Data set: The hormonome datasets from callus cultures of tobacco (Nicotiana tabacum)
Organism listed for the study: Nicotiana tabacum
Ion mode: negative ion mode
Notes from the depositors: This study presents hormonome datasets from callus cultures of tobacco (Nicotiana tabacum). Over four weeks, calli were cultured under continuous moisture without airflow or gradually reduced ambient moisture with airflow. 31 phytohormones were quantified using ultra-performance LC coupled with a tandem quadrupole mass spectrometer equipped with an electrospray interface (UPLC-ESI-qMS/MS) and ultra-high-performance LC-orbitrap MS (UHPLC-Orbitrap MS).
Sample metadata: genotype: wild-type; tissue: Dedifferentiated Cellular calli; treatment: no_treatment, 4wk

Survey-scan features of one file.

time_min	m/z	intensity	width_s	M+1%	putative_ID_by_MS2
6.06	291.135	4.3e4	5	-
6.11	289.051	7.1e3	5	-
6.12	289.024	1.1e3	3	-
6.13	291.181	1.6e5	4	-
6.17	289.103	1.1e4	4	-
6.20	289.180	1.9e3	3	-
6.26	289.120	6.0e3	19	-
6.28	289.075	2.6e4	8	-
6.28	291.072	3.6e3	18	-
6.29	289.051	4.2e3	5	-
6.30	290.988	1.7e3	15	-
6.34	291.145	5.1e4	10	-
6.38	290.988	2.2e3	8	-
6.39	289.157	1.1e4	6	-
6.39	289.036	3.0e3	5	-
6.41	291.181	9.7e3	7	-
6.43	289.061	1.9e4	5	-
6.45	291.091	1.5e5	6	-
6.52	289.130	2.8e5	6	-
6.53	289.166	7.6e5	8	-
6.56	291.135	2.6e7	5	-
6.56	289.120	1.1e5	9	-
6.58	289.051	2.2e5	6	-
6.63	289.153	3.2e3	4	-
6.65	289.063	1.5e3	2	-
6.68	290.988	1.4e3	3	-
6.68	289.075	1.3e4	9	-
6.69	291.171	7.9e3	8	-
6.69	289.093	4.0e4	8	-
6.70	291.028	3.4e4	54	-
6.73	291.099	4.5e4	6	-
6.74	289.130	5.2e5	10	-
6.75	291.181	1.8e4	5	-
6.80	291.125	1.2e3	2	-
6.83	291.160	2.6e3	7	-
6.84	289.180	1.3e3	3	-
6.85	289.050	2.0e3	5	-
6.87	291.096	4.1e5	5	-
6.87	289.155	3.2e3	2	-
6.88	291.067	9.3e4	5	-
6.88	289.002	1.2e4	5	-
6.93	289.104	4.1e3	6	-
6.93	291.109	4.1e4	6	-
6.99	289.180	1.5e3	4	-
7.00	291.181	6.4e4	8	-
7.05	291.072	2.4e3	3	-
7.05	289.075	2.3e4	6	-
7.05	289.157	4.8e3	6	-
7.08	291.135	2.8e5	7	-
7.11	289.157	5.3e3	2	-
7.11	289.083	2.1e4	9	-
7.13	291.145	1.3e5	5	-
7.14	291.099	3.8e4	5	-
7.16	291.091	1.8e5	6	-
7.16	289.166	2.8e5	11	-
7.20	289.035	1.4e3	4	-
7.23	291.066	5.2e3	10	-
7.23	291.009	2.6e3	7	-
7.23	289.012	1.0e4	7	-
7.26	289.129	2.3e5	8	-
7.26	291.197	2.2e3	15	-
7.28	291.160	2.4e3	12	-
7.29	289.049	2.6e3	15	-
7.29	289.036	1.9e3	2	-
7.30	289.103	5.2e3	4	-
7.32	289.062	2.8e4	29	-
7.34	289.083	2.2e4	4	-
7.34	291.127	7.2e3	8	-
7.36	289.120	1.1e5	4	-
7.38	289.093	9.9e4	5	-
7.39	291.072	3.5e3	9	-
7.44	291.051	6.1e3	8	-
7.46	291.171	6.6e3	4	-
7.47	289.166	3.6e5	5	-
7.48	289.129	3.7e5	5	-
7.49	291.091	2.0e5	4	-
7.52	136.991	2.2e3	9	-
7.53	141.017	4.0e4	12	-
7.53	137.052	6.8e3	4	-
7.54	137.004	2.5e3	9	-
7.54	137.097	8.6e2	5	-
7.54	140.986	3.9e4	3	-
7.54	141.056	2.5e4	9	-
7.54	141.092	1.2e4	7	-
7.56	141.019	1.8e4	71	-
7.58	136.999	1.1e3	16	-
7.63	140.994	7.6e2	3	-
7.66	137.020	2.6e4	6	-
7.67	141.067	5.9e2	3	-
7.72	137.044	1.5e3	8	-
7.74	141.050	1.6e4	9	-
7.75	137.097	1.2e3	3	-
7.77	137.020	3.7e3	2	-
7.80	140.986	3.4e4	3	-
7.81	137.020	3.2e3	6	-
7.83	137.029	1.2e3	3	-
7.83	141.031	3.9e3	27	-
7.84	137.030	1.8e3	6	-
7.86	141.092	1.4e4	9	-
7.88	137.061	2.0e4	7	-
7.89	140.986	3.5e4	12	-
7.91	136.999	1.3e3	15	-
7.93	140.994	1.2e3	2	-
7.94	136.991	1.8e3	19	-
7.95	136.974	1.6e3	5	-
7.95	141.043	2.7e3	2	-
7.95	141.067	8.5e2	4	-
7.99	141.044	5.0e3	4	-
7.99	141.034	1.7e3	3	-
8.01	137.019	2.7e3	10	-
8.01	141.050	1.0e6	7	-
8.02	137.007	1.2e3	2	-
8.04	137.019	5.1e3	3	-
8.04	137.065	7.7e2	2	-
8.05	137.035	2.7e3	3	-
8.05	137.010	2.0e3	3	-
8.07	137.013	1.7e3	3	-
8.08	141.061	7.8e2	2	-
8.09	141.044	2.1e3	2	-
8.10	137.024	1.7e6	6	-
8.12	137.035	3.6e3	4	-
8.15	140.986	3.2e4	4	-
8.15	137.030	6.6e3	5	-
8.17	137.035	2.2e3	4	-
8.20	137.043	1.5e3	3	-
8.20	137.007	8.9e2	3	-
8.22	137.010	7.1e2	2	-
8.23	140.986	4.1e4	5	-
8.23	136.991	1.9e3	9	-
8.25	141.031	4.0e3	35	-
8.26	137.097	6.1e3	5	-
8.29	141.067	6.4e2	8	-
8.31	137.019	9.5e2	5	-
8.35	137.061	2.5e3	4	-
8.37	140.986	3.9e4	8	-
8.37	141.056	1.4e4	17	-
8.39	137.030	8.1e2	3	-
8.39	137.029	9.3e2	3	-
8.40	141.002	1.3e3	6	-
8.42	136.999	1.2e3	5	-
8.44	137.061	2.4e3	7	-
8.45	137.049	2.0e3	7	-
8.46	136.991	1.4e3	7	-
8.47	137.019	1.0e3	2	-
8.47	140.986	3.5e4	3	-
8.49	137.052	1.8e3	5	-
8.50	140.986	3.2e4	2	-
8.53	141.056	8.9e3	9	-
8.54	137.029	1.1e3	5	-
8.54	140.986	3.6e4	2	-
8.55	137.097	2.2e3	6	-
8.57	137.019	1.2e3	4	-
8.57	140.986	3.8e4	2	-
8.58	137.030	6.4e2	3	-
8.60	137.044	1.8e3	5	-
8.61	141.092	1.9e4	8	-
8.67	136.999	1.1e3	12	-
8.68	137.030	8.2e2	2	-
8.69	141.056	1.2e4	5	-
8.72	347.161	5.9e4	3	-
8.73	347.089	1.3e5	4	-
8.73	349.114	3.8e4	4	-
8.77	347.147	1.1e4	6	-
8.78	349.070	3.6e3	6	-
8.81	349.187	3.9e5	6	-
8.85	349.057	4.4e4	6	-
8.85	349.014	2.0e4	5	-
8.86	347.102	2.0e5	4	-
8.88	349.151	5.7e5	6	-
8.88	347.172	9.5e5	8	-
8.97	347.125	1.3e5	5	-
8.98	349.105	3.5e4	9	-
9.00	347.102	2.1e5	4	-
9.02	349.186	3.2e5	7	-
9.03	347.190	1.4e4	5	-
9.04	347.007	1.9e3	3	-
9.05	349.163	2.2e6	5	-
9.07	347.162	4.8e4	10	-
9.13	347.135	8.2e4	10	-
9.16	347.116	4.6e4	6	-
9.20	349.094	5.0e6	5	-
9.26	349.162	3.7e3	9	-
9.30	347.172	4.0e5	7	-
9.32	349.177	1.3e4	7	-
9.34	347.161	1.3e4	10	-
9.40	349.131	1.5e5	5	-
9.40	347.125	4.6e6	5	-
9.41	349.141	2.2e4	6	-
9.44	349.054	7.4e3	7	-
9.49	347.115	4.2e5	4	-
9.49	347.089	5.1e5	3	-
9.55	179.046	1.4e3	8	-
9.57	179.108	2.1e3	18	-
9.63	174.122	5.2e2	3	-
9.64	179.088	3.0e4	6	-
9.71	179.119	1.4e4	6	-
9.79	179.046	1.8e3	13	-
9.83	174.085	9.4e4	6	-
9.85	178.978	3.2e4	45	-
9.86	174.122	3.1e3	6	-
9.89	179.014	4.7e4	12	-
9.91	179.046	1.2e3	4	-
9.94	174.056	8.7e3	23	-
9.95	174.097	1.4e3	6	-
9.98	179.020	9.0e2	3	-
10.01	179.056	7.5e3	41	-
10.03	178.999	5.2e3	40	-
10.04	179.108	2.1e3	4	-
10.05	179.083	6.9e2	3	-
10.08	179.035	2.1e5	10	-
10.11	179.048	8.3e4	6	-
10.18	179.083	1.5e3	14	-
10.20	179.002	7.0e3	5	-
10.24	179.010	9.9e3	56	-
10.28	179.119	1.2e4	6	-
10.32	174.097	2.8e3	7	-
10.37	173.987	5.1e3	5	-
10.38	174.122	5.6e3	6	-
10.41	174.049	1.7e3	35	-
10.43	179.071	3.7e4	9	-
10.47	179.060	4.0e3	6	-
10.50	174.041	2.0e3	56	-
10.57	174.028	1.2e3	8	-
10.60	179.087	1.8e5	8	-
10.63	174.085	4.3e4	8	-
10.66	179.046	1.7e3	17	-
10.69	178.978	2.4e4	9	-
10.71	174.056	1.7e4	7	-	C10H8NO2-
10.74	178.994	3.5e3	76	-
10.79	179.066	5.7e2	2	-
10.80	179.108	2.6e3	13	-
10.87	179.056	5.3e3	4	-
10.90	179.046	1.9e3	11	-
11.00	174.110	1.2e3	4	-
11.04	179.063	1.4e3	3	-
11.04	174.056	1.8e4	11	-	C10H8NO2-
11.06	174.020	4.5e3	17	-
11.09	179.087	8.6e2	2	-
11.10	174.085	2.5e4	8	-
11.11	179.060	1.7e3	5	-
11.14	174.077	7.1e3	7	-
11.15	179.062	1.5e3	4	-
11.18	178.978	2.4e4	24	-
11.21	179.071	4.1e5	7	-
11.24	178.994	3.4e3	31	-
11.28	179.056	7.7e3	27	-
11.29	179.082	9.8e2	2	-
11.30	174.122	1.5e4	12	-
11.34	179.026	2.9e3	2	-
11.39	179.035	6.8e5	8	-
11.42	179.046	2.7e3	4	-
11.42	179.062	1.5e3	4	-
11.44	179.108	2.3e3	6	-
11.48	179.046	1.5e3	2	-
11.52	263.150	5.9e3	4	-
11.56	269.103	5.7e4	11	-
11.57	263.041	2.3e3	5	-
11.61	269.139	1.5e5	12	-
11.62	263.056	1.6e4	8	-
11.65	263.041	2.0e3	3	-
11.70	263.092	2.3e4	16	-
11.70	263.129	5.7e3	8	-
11.70	263.104	4.3e3	13	-
11.71	269.248	1.6e3	7	-
11.71	269.049	6.2e3	6	-
11.73	269.088	5.4e3	15	-
11.74	269.114	2.0e3	4	-
11.75	263.113	3.0e3	9	-
11.75	269.067	2.8e3	4	-
11.75	269.159	1.3e3	3	-
11.76	263.069	2.6e3	9	-
11.76	263.140	1.6e3	11	-
11.80	269.059	2.3e3	6	-
11.81	269.077	3.9e3	6	-
11.81	269.149	1.6e3	2	-
11.82	269.248	1.3e3	3	-
11.83	263.035	3.9e3	5	-
11.90	269.249	1.5e3	8	-
11.94	269.139	2.2e5	8	-
11.98	269.049	2.7e3	5	-
11.98	263.112	4.6e3	9	-
12.01	263.056	8.4e3	11	-
12.02	269.077	1.0e5	5	-
12.06	263.150	1.9e4	6	-
12.08	269.166	4.9e3	6	-
12.09	263.035	3.3e3	6	-
12.10	269.249	1.8e3	6	-
12.11	269.093	1.2e4	4	-
12.11	269.212	6.1e3	179	-
12.14	269.115	3.6e3	4	-
12.14	263.129	1.1e5	6	-
12.19	269.103	2.1e5	10	-
12.22	262.976	1.6e3	4	-
12.23	263.041	2.1e3	8	-
12.24	269.088	5.1e3	12	-
12.24	269.159	1.2e3	3	-
12.26	263.077	4.7e4	11	-
12.27	269.176	3.4e4	5	-
12.32	269.059	2.5e3	7	-
12.32	263.150	8.4e5	5	-
12.36	263.021	1.2e3	2	-
12.38	263.050	8.2e2	3	-
12.38	269.093	2.7e4	5	-
12.40	263.035	1.7e3	4	-
12.40	269.046	4.3e3	7	-
12.42	269.159	5.1e3	5	-
12.42	262.976	2.7e3	23	-
12.45	263.104	5.2e3	9	-
12.45	269.124	9.6e2	2	-
12.47	263.069	1.8e3	5	-
12.49	263.140	1.2e3	8	-
12.49	269.067	2.4e3	8	-
12.50	269.150	6.9e3	5	-
12.54	269.124	9.0e2	2	-
12.55	263.035	2.0e3	8	-
12.55	263.068	1.5e3	3	-
12.55	269.059	2.2e3	5	-
12.56	269.115	1.7e3	7	-
12.57	269.249	1.4e3	3	-
12.59	263.092	3.4e4	8	-
12.63	263.077	6.1e4	6	-
12.65	269.078	2.9e3	4	-
12.67	263.069	4.0e3	8	-
12.70	269.059	2.2e3	4	-
12.72	269.150	8.4e3	8	-
12.74	269.103	7.3e4	7	-
12.77	263.035	2.0e3	3	-
12.77	262.976	1.4e3	4	-
12.79	269.249	1.4e3	2	-
12.79	263.083	2.9e3	3	-
12.80	269.168	1.2e3	3	-
12.82	269.005	1.2e3	3	-
12.84	263.069	1.3e3	5	-
12.87	263.129	3.9e4	5	-
12.88	263.139	5.1e3	5	-
12.89	269.176	2.3e4	7	-
12.91	269.077	1.3e3	3	-
12.95	269.130	5.8e4	5	-
12.98	263.165	1.6e4	5	-
13.00	269.140	2.3e5	7	-
13.06	269.166	8.7e5	5	-
13.11	269.175	1.9e4	7	-
13.12	263.129	1.2e6	5	-
13.12	269.119	2.9e3	4	-
13.14	263.041	2.9e3	19	-
13.16	269.025	3.0e3	8	-
13.16	263.025	2.2e3	4	-
13.19	263.105	5.2e3	15	-
13.20	263.069	2.1e3	7	-
13.24	263.165	2.4e3	7	-
13.25	263.035	2.5e3	7	-
13.27	269.249	1.2e3	3	-
13.28	268.999	3.8e4	6	-
13.30	269.103	3.5e4	8	-
13.36	263.069	1.4e3	3	-
13.37	269.076	1.2e3	3	-
13.39	269.159	7.4e3	7	-
13.40	269.114	9.1e3	10	-
13.41	263.069	1.6e3	5	-
13.41	269.176	2.8e4	6	-
13.50	263.056	4.8e3	21	-
13.52	268.999	1.8e4	6	-
13.53	269.082	2.8e3	12	-
13.55	269.006	1.4e3	8	-
13.55	269.123	1.0e3	3	-
13.56	269.159	6.7e3	9	-
13.56	269.151	2.0e3	4	-
13.63	262.976	8.2e2	2	-
13.66	269.114	1.0e4	11	-
13.67	263.069	2.6e3	6	-
13.69	263.105	5.7e3	7	-
13.70	262.988	8.8e3	6	-
13.74	263.077	4.9e4	9	-
13.75	269.150	3.0e3	3	-
13.76	268.998	2.2e3	6	-
13.76	269.129	1.6e3	4	-
13.77	263.096	5.6e4	5	-
13.77	269.005	1.3e3	6	-
13.77	269.159	1.1e3	3	-
13.78	269.249	7.6e2	4	-
13.79	263.049	8.9e2	2	-
13.81	263.069	1.3e3	3	-
13.85	269.082	1.6e4	6	-
13.87	263.069	1.3e3	2	-
13.90	263.140	1.3e3	16	-
13.92	263.069	1.7e3	2	-
13.92	269.068	2.0e3	3	-
13.97	269.139	1.2e6	6	-
13.98	263.150	1.6e4	12	-
13.98	263.165	2.1e3	6	-
13.99	263.106	6.4e3	5	-
14.02	269.082	1.4e3	3	-
14.04	269.088	1.0e4	74	-
14.06	263.041	2.6e3	25	-
14.07	268.999	9.6e3	6	-
14.08	263.035	1.2e3	4	-
14.09	269.006	1.2e3	3	-
14.09	263.165	1.6e3	3	-
14.10	269.067	1.4e3	2	-
14.12	269.124	1.3e3	3	-
